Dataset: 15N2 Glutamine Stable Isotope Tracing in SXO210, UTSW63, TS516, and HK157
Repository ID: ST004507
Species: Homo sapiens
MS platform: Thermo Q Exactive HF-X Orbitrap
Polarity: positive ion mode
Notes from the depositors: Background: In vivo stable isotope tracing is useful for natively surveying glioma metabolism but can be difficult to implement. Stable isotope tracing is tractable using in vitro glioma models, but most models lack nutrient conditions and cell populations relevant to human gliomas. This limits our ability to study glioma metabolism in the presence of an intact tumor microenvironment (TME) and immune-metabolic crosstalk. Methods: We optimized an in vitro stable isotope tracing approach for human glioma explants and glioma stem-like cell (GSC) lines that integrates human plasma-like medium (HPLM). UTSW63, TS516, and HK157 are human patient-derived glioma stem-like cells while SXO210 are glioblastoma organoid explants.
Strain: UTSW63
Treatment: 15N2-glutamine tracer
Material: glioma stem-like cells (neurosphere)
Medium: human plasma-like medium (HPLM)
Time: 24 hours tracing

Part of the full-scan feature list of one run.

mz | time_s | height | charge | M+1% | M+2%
203.052 | 863 | 1.5e5 | - | - | -
179.060 | 863 | 1.4e5 | - | - | -
369.120 | 863 | 1.3e5 | 1 | 32 | 20
257.037 | 863 | 1.1e5 | - | - | -
293.003 | 863 | 7.9e4 | - | - | -
370.981 | 863 | 5.5e4 | - | - | -
240.093 | 863 | 4.5e4 | - | - | -
240.994 | 863 | 4.1e4 | - | - | -
224.062 | 863 | 3.5e4 | - | - | -
826.713 | 863 | 3.5e4 | - | - | -
297.099 | 863 | 3.3e4 | - | - | -
412.887 | 863 | 3.1e4 | - | - | -
178.985 | 863 | 2.9e4 | - | - | -
89.079 | 863 | 2.4e4 | - | - | -
460.821 | 863 | 2.0e4 | - | - | -
115.050 | 863 | 1.9e4 | - | - | -
402.178 | 865 | 1.7e5 | - | - | -
96.044 | 865 | 5.3e4 | - | - | -
201.071 | 865 | 3.5e4 | - | - | -
668.814 | 865 | 3.4e4 | - | - | -
511.855 | 865 | 3.3e4 | - | - | -
122.073 | 865 | 2.5e4 | - | - | -
180.903 | 865 | 2.0e4 | - | - | -
280.982 | 866 | 1.3e5 | - | - | -
221.016 | 866 | 1.2e5 | - | - | -
122.084 | 866 | 7.6e4 | - | - | -
391.875 | 866 | 6.1e4 | - | - | -
265.007 | 866 | 5.6e4 | - | - | -
149.044 | 866 | 4.7e4 | - | - | -
588.798 | 866 | 3.6e4 | - | - | -
164.091 | 866 | 3.3e4 | - | - | -
314.145 | 866 | 3.2e4 | - | - | -
276.907 | 866 | 3.1e4 | - | - | -
432.886 | 866 | 3.0e4 | - | - | -
356.068 | 866 | 2.8e4 | - | - | -
276.977 | 866 | 2.8e4 | - | - | -
545.996 | 866 | 2.4e4 | - | - | -
294.917 | 866 | 2.2e4 | - | - | -
198.000 | 867 | 2.5e5 | - | - | -
136.061 | 867 | 1.8e5 | - | - | -
187.037 | 867 | 1.7e5 | - | - | -
317.933 | 867 | 1.6e5 | - | - | -
257.966 | 867 | 1.4e5 | - | - | -
299.942 | 867 | 4.9e4 | - | - | -
390.981 | 867 | 3.1e4 | - | - | -
263.081 | 867 | 2.9e4 | - | - | -
215.027 | 867 | 2.8e4 | - | - | -
650.391 | 867 | 2.8e4 | - | - | -
676.798 | 867 | 2.7e4 | - | - | -
97.064 | 867 | 2.4e4 | - | - | -
224.839 | 868 | 7.1e4 | - | - | -
274.993 | 868 | 5.2e4 | - | - | -
311.133 | 868 | 3.6e4 | - | - | -
120.065 | 868 | 3.3e4 | - | - | -
122.087 | 868 | 3.1e4 | - | - | -
449.112 | 868 | 3.1e4 | - | - | -
360.027 | 868 | 2.0e4 | - | - | -
335.014 | 869 | 6.0e4 | - | - | -
558.787 | 869 | 5.9e4 | - | - | -
706.767 | 869 | 5.3e4 | - | - | -
145.008 | 869 | 4.6e4 | - | - | -
454.876 | 869 | 4.2e4 | - | - | -
213.159 | 869 | 4.2e4 | - | - | -
104.107 | 869 | 3.1e4 | - | - | -
313.112 | 869 | 3.1e4 | - | - | -
316.954 | 869 | 2.9e4 | - | - | -
112.075 | 869 | 2.9e4 | - | - | -
416.911 | 869 | 2.1e4 | - | - | -
508.001 | 869 | 2.0e4 | - | - | -
118.110 | 869 | 2.0e4 | - | - | -
124.087 | 877 | 1.4e5 | - | - | -
114.073 | 877 | 9.7e4 | - | - | -
98.071 | 877 | 6.9e4 | - | - | -
81.045 | 882 | 1.2e5 | 1 | 2 | -
84.080 | 882 | 9.0e4 | - | - | -
83.060 | 882 | 2.8e4 | - | - | -
81.070 | 883 | 2.6e5 | 1 | 4 | -
385.152 | 883 | 2.4e5 | 1 | 20 | 14
445.118 | 883 | 2.4e5 | 1 | 22 | 14
240.094 | 883 | 1.8e5 | - | - | -
114.073 | 883 | 1.8e5 | 1 | 3 | -
462.144 | 883 | 1.8e5 | 1 | 28 | 19
313.112 | 883 | 1.6e5 | - | - | -
223.063 | 883 | 1.6e5 | - | - | -
119.081 | 883 | 1.4e5 | - | - | -
122.081 | 883 | 1.2e5 | - | - | -
203.052 | 883 | 1.1e5 | 1 | 6 | -
212.094 | 883 | 8.0e4 | 1 | 9 | 6
299.060 | 883 | 7.9e4 | 1 | 5 | 13
74.060 | 883 | 7.3e4 | - | - | -
227.021 | 883 | 6.5e4 | - | - | -
167.055 | 883 | 4.5e4 | - | - | -
248.058 | 883 | 4.5e4 | - | - | -
73.065 | 883 | 3.5e4 | - | - | -
162.033 | 883 | 3.3e4 | - | - | -
95.085 | 883 | 3.3e4 | - | - | -
163.017 | 883 | 2.9e4 | - | - | -
314.111 | 883 | 2.9e4 | - | - | -
90.073 | 883 | 2.6e4 | - | - | -
88.075 | 883 | 2.6e4 | - | - | -
149.023 | 883 | 2.1e4 | 1 | 14 | 10
198.096 | 883 | 2.1e4 | - | - | -
132.083 | 883 | 2.0e4 | - | - | -
296.101 | 885 | 1.0e5 | - | - | -
429.087 | 885 | 8.0e4 | 1 | 31 | 21
188.091 | 885 | 4.2e4 | 1 | 4 | 7
297.081 | 885 | 2.6e4 | - | - | -
81.070 | 886 | 1.9e5 | 1 | 5 | -
149.044 | 886 | 1.2e5 | - | - | -
139.111 | 886 | 1.0e5 | - | - | -
207.031 | 886 | 6.3e4 | - | - | -
237.115 | 886 | 4.9e4 | 1 | 7 | 12
226.041 | 886 | 4.0e4 | - | - | -
209.010 | 886 | 2.6e4 | - | - | -
121.101 | 886 | 2.3e4 | - | - | -
102.091 | 886 | 2.0e4 | - | - | -
311.133 | 887 | 2.9e5 | 1 | 6 | 8
222.083 | 887 | 1.3e5 | - | - | -
328.159 | 887 | 1.2e5 | - | - | -
81.044 | 887 | 8.8e4 | 1 | 3 | 13
370.120 | 887 | 5.0e4 | - | - | -
281.050 | 887 | 4.6e4 | - | - | -
73.047 | 887 | 4.2e4 | - | - | -
219.025 | 887 | 4.2e4 | - | - | -
312.132 | 887 | 3.2e4 | - | - | -
164.091 | 887 | 3.0e4 | - | - | -
388.126 | 887 | 2.4e4 | 1 | 30 | 19
227.038 | 887 | 2.4e4 | - | - | -
760.583 | 892 | 2.7e4 | 1 | 42 | -
132.076 | 896 | 3.4e4 | - | - | -
139.111 | 902 | 2.1e5 | - | - | -
221.077 | 902 | 4.6e4 | - | - | -
280.120 | 902 | 1.9e4 | - | - | -
448.119 | 905 | 2.5e4 | - | - | -
449.113 | 905 | 2.5e4 | - | - | -
300.859 | 905 | 2.3e4 | - | - | -
221.022 | 907 | 4.1e4 | - | - | -
256.120 | 909 | 2.1e4 | - | - | -
242.091 | 910 | 2.3e4 | - | - | -
139.111 | 911 | 2.8e5 | - | - | -
84.081 | 911 | 2.3e5 | - | - | -
107.060 | 911 | 3.0e4 | - | - | -
73.047 | 912 | 1.6e5 | - | - | -
98.071 | 912 | 1.2e5 | - | - | -
100.063 | 915 | 2.6e4 | - | - | -
224.835 | 918 | 5.0e4 | - | - | -
329.164 | 918 | 2.8e4 | - | - | -
229.018 | 918 | 2.1e4 | - | - | -
221.077 | 919 | 8.6e4 | - | - | -
298.102 | 919 | 4.4e4 | - | - | -
329.159 | 922 | 1.0e5 | - | - | -
295.196 | 922 | 2.8e4 | - | - | -
466.139 | 922 | 2.5e4 | - | - | -
241.091 | 924 | 2.1e5 | - | - | -
121.101 | 924 | 1.8e5 | - | - | -
312.132 | 924 | 1.7e5 | - | - | -
153.127 | 924 | 9.5e4 | - | - | -
85.039 | 924 | 8.4e4 | - | - | -
123.079 | 924 | 7.1e4 | - | - | -
199.180 | 924 | 5.7e4 | - | - | -
295.007 | 924 | 4.6e4 | - | - | -
357.072 | 924 | 4.5e4 | - | - | -
163.029 | 924 | 4.0e4 | - | - | -
73.774 | 924 | 3.9e4 | - | - | -
73.047 | 925 | 2.6e5 | - | - | -
297.081 | 925 | 2.6e5 | 1 | 26 | -
227.021 | 925 | 2.1e5 | - | - | -
73.065 | 925 | 2.0e5 | - | - | -
237.115 | 925 | 2.0e5 | - | - | -
164.091 | 925 | 1.8e5 | - | - | -
83.049 | 925 | 1.3e5 | - | - | -
109.101 | 925 | 1.2e5 | - | - | -
375.093 | 925 | 9.7e4 | - | - | -
282.054 | 925 | 9.5e4 | - | - | -
388.148 | 925 | 8.9e4 | - | - | -
285.008 | 925 | 7.4e4 | - | - | -
99.080 | 925 | 7.3e4 | - | - | -
90.055 | 925 | 6.4e4 | - | - | -
133.085 | 925 | 6.1e4 | - | - | -
238.110 | 925 | 6.1e4 | - | - | -
295.197 | 925 | 5.7e4 | - | - | -
225.077 | 925 | 4.3e4 | - | - | -
208.117 | 925 | 3.3e4 | - | - | -
88.050 | 925 | 3.1e4 | - | - | -
82.537 | 925 | 3.0e4 | - | - | -
198.096 | 926 | 2.1e5 | - | - | -
83.060 | 926 | 1.6e5 | - | - | -
388.126 | 926 | 1.4e5 | 1 | 31 | -
98.975 | 926 | 1.2e5 | - | - | -
73.065 | 926 | 9.1e4 | - | - | -
145.122 | 926 | 8.1e4 | - | - | -
300.060 | 926 | 7.5e4 | - | - | -
330.156 | 926 | 7.4e4 | - | - | -
127.111 | 926 | 7.0e4 | - | - | -
266.998 | 926 | 6.7e4 | - | - | -
210.990 | 926 | 5.6e4 | - | - | -
103.086 | 926 | 5.1e4 | - | - | -
94.929 | 926 | 4.5e4 | - | - | -
115.073 | 926 | 4.3e4 | - | - | -
153.090 | 926 | 3.4e4 | - | - | -
113.096 | 926 | 3.4e4 | - | - | -
95.085 | 927 | 2.8e5 | - | - | -
171.148 | 927 | 2.8e5 | - | - | -
88.075 | 927 | 2.7e5 | - | - | -
282.049 | 927 | 2.3e5 | - | - | -
84.044 | 927 | 2.1e5 | - | - | -
224.062 | 927 | 2.0e5 | - | - | -
143.106 | 927 | 1.9e5 | - | - | -
221.089 | 927 | 1.7e5 | - | - | -
221.090 | 927 | 1.6e5 | - | - | -
90.073 | 927 | 1.5e5 | - | - | -
334.910 | 927 | 1.4e5 | - | - | -
221.023 | 927 | 1.3e5 | - | - | -
101.059 | 927 | 1.2e5 | - | - | -
187.029 | 927 | 1.1e5 | - | - | -
250.037 | 927 | 1.0e5 | - | - | -
93.070 | 927 | 9.5e4 | - | - | -
95.060 | 927 | 8.5e4 | - | - | -
202.068 | 927 | 8.4e4 | - | - | -
102.055 | 927 | 7.8e4 | - | - | -
210.010 | 927 | 7.2e4 | - | - | -
129.091 | 927 | 6.8e4 | - | - | -
250.055 | 927 | 6.7e4 | - | - | -
206.102 | 927 | 6.1e4 | - | - | -
145.018 | 927 | 5.8e4 | - | - | -
184.073 | 927 | 5.0e4 | - | - | -
406.172 | 927 | 4.9e4 | - | - | -
300.859 | 927 | 4.9e4 | - | - | -
211.008 | 927 | 4.9e4 | - | - | -
117.102 | 927 | 4.7e4 | - | - | -
171.137 | 927 | 4.7e4 | - | - | -
221.102 | 927 | 4.4e4 | - | - | -
419.314 | 927 | 4.3e4 | - | - | -
221.063 | 927 | 4.0e4 | - | - | -
112.050 | 927 | 3.8e4 | - | - | -
148.065 | 927 | 3.7e4 | - | - | -
72.044 | 927 | 3.5e4 | - | - | -
191.037 | 927 | 3.4e4 | - | - | -
77.582 | 927 | 3.3e4 | - | - | -
77.571 | 927 | 2.8e4 | - | - | -
77.638 | 927 | 2.6e4 | - | - | -
208.031 | 929 | 2.6e5 | - | - | -
205.028 | 929 | 2.1e5 | - | - | -
224.836 | 929 | 1.7e5 | - | - | -
283.047 | 929 | 1.6e5 | - | - | -
74.060 | 929 | 1.6e5 | - | - | -
221.078 | 929 | 1.2e5 | - | - | -
214.090 | 929 | 1.2e5 | - | - | -
318.937 | 929 | 1.2e5 | - | - | -
240.097 | 929 | 1.2e5 | - | - | -
359.027 | 929 | 1.1e5 | - | - | -
213.097 | 929 | 1.1e5 | - | - | -
249.057 | 929 | 1.1e5 | - | - | -
322.076 | 929 | 1.1e5 | - | - | -
85.028 | 929 | 9.8e4 | - | - | -
132.083 | 929 | 9.6e4 | - | - | -
73.047 | 929 | 9.3e4 | - | - | -
432.084 | 929 | 8.7e4 | - | - | -
187.037 | 929 | 8.7e4 | - | - | -
180.086 | 929 | 8.1e4 | - | - | -
151.041 | 929 | 7.2e4 | - | - | -
170.128 | 929 | 6.6e4 | - | - | -
249.061 | 929 | 6.6e4 | - | - | -
373.114 | 929 | 5.2e4 | - | - | -
102.997 | 929 | 4.9e4 | - | - | -
114.066 | 929 | 4.8e4 | - | - | -
77.627 | 929 | 4.7e4 | - | - | -
161.096 | 929 | 4.7e4 | - | - | -
100.075 | 929 | 4.2e4 | - | - | -
348.069 | 929 | 3.7e4 | - | - | -
137.096 | 929 | 3.6e4 | - | - | -
115.036 | 929 | 3.1e4 | - | - | -
147.112 | 929 | 2.9e4 | - | - | -
102.013 | 930 | 1.8e5 | - | - | -
136.061 | 930 | 1.3e5 | - | - | -
221.145 | 930 | 1.2e5 | - | - | -
293.933 | 930 | 1.0e5 | - | - | -
313.982 | 930 | 8.0e4 | - | - | -
374.101 | 930 | 8.0e4 | - | - | -
124.039 | 930 | 7.7e4 | - | - | -
165.050 | 930 | 6.9e4 | - | - | -
90.037 | 930 | 5.3e4 | - | - | -
97.064 | 930 | 4.8e4 | - | - | -
140.115 | 930 | 4.7e4 | - | - | -
130.086 | 930 | 4.5e4 | - | - | -
85.064 | 930 | 4.4e4 | - | - | -
162.075 | 930 | 4.4e4 | - | - | -
180.974 | 930 | 4.1e4 | - | - | -
107.085 | 930 | 3.9e4 | - | - | -
120.023 | 931 | 1.8e5 | - | - | -
225.059 | 931 | 1.6e5 | - | - | -
352.920 | 931 | 1.4e5 | - | - | -
79.054 | 931 | 1.4e5 | - | - | -
123.055 | 931 | 1.3e5 | - | - | -
86.060 | 931 | 1.1e5 | - | - | -
452.879 | 931 | 1.0e5 | - | - | -
198.984 | 931 | 9.1e4 | - | - | -
118.068 | 931 | 8.3e4 | - | - | -
317.933 | 931 | 8.0e4 | - | - | -
166.107 | 931 | 7.4e4 | - | - | -
299.096 | 931 | 6.8e4 | - | - | -
171.112 | 931 | 6.6e4 | - | - | -
150.112 | 931 | 6.3e4 | - | - | -
350.883 | 931 | 5.8e4 | - | - | -
262.110 | 931 | 4.9e4 | - | - | -
220.029 | 931 | 4.8e4 | - | - | -
111.055 | 931 | 4.2e4 | - | - | -
190.071 | 931 | 3.7e4 | - | - | -
